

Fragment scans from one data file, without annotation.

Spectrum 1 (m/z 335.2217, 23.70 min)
ions = [
    (119.0851, 10),
    (121.1008, 8),
    (133.1013, 13),
    (159.1146, 7),
    (191.1077, 8),
    (203.1065, 9),
    (205.1200, 13),
    (217.1231, 14),
    (231.1396, 8),
    (257.1552, 8),
    (259.1693, 55),
    (260.1755, 12),
    (287.2012, 100),
    (288.2068, 23),
    (299.2004, 50),
    (300.2048, 13),
    (317.2114, 28),
    (318.2166, 7)
]
